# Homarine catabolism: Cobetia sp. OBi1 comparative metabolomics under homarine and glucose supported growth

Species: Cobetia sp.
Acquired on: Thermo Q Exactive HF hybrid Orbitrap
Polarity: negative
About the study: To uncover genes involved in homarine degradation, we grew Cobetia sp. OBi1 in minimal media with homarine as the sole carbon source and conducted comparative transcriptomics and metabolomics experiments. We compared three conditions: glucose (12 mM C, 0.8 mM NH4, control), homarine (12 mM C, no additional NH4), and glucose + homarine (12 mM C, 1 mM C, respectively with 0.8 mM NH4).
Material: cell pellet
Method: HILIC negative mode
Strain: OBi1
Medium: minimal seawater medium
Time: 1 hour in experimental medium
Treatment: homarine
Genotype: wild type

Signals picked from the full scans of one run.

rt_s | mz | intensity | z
1102 | 121.059 | 3.5e4 | -
1102 | 97.003 | 3.2e4 | -
1103 | 312.902 | 3.4e4 | -
1103 | 230.105 | 3.2e4 | -
1103 | 164.065 | 3.0e4 | -
1103 | 167.057 | 2.8e4 | -
1104 | 186.933 | 4.1e4 | -
1104 | 224.930 | 3.7e4 | -
1105 | 61.027 | 4.1e4 | -
1105 | 136.948 | 3.6e4 | -
1106 | 96.976 | 2.8e5 | -
1106 | 142.962 | 3.0e4 | -
1108 | 123.901 | 1.5e5 | -
1108 | 212.133 | 3.9e4 | -
1108 | 182.955 | 3.8e4 | -
1108 | 61.009 | 3.6e4 | -
1108 | 255.100 | 3.1e4 | -
1109 | 147.056 | 3.0e4 | -
1110 | 61.115 | 1.4e5 | -
1110 | 98.966 | 1.0e5 | -
1110 | 61.036 | 4.8e4 | -
1110 | 117.055 | 3.2e4 | -
1111 | 99.019 | 2.9e5 | -
1111 | 130.040 | 2.8e5 | -
1111 | 66.009 | 2.6e5 | -
1111 | 110.035 | 2.6e5 | -
1111 | 76.987 | 2.0e5 | -
1111 | 90.009 | 1.9e5 | -
1111 | 76.003 | 1.8e5 | -
1111 | 111.019 | 1.5e5 | -
1111 | 69.008 | 1.5e5 | -
1111 | 98.035 | 1.0e5 | -
1111 | 138.030 | 1.0e5 | -
1111 | 104.024 | 9.3e4 | -
1111 | 108.039 | 6.6e4 | -
1111 | 137.046 | 6.4e4 | -
1111 | 179.057 | 6.3e4 | -
1111 | 79.029 | 4.4e4 | -
1111 | 73.016 | 3.8e4 | -
1111 | 137.054 | 3.7e4 | -
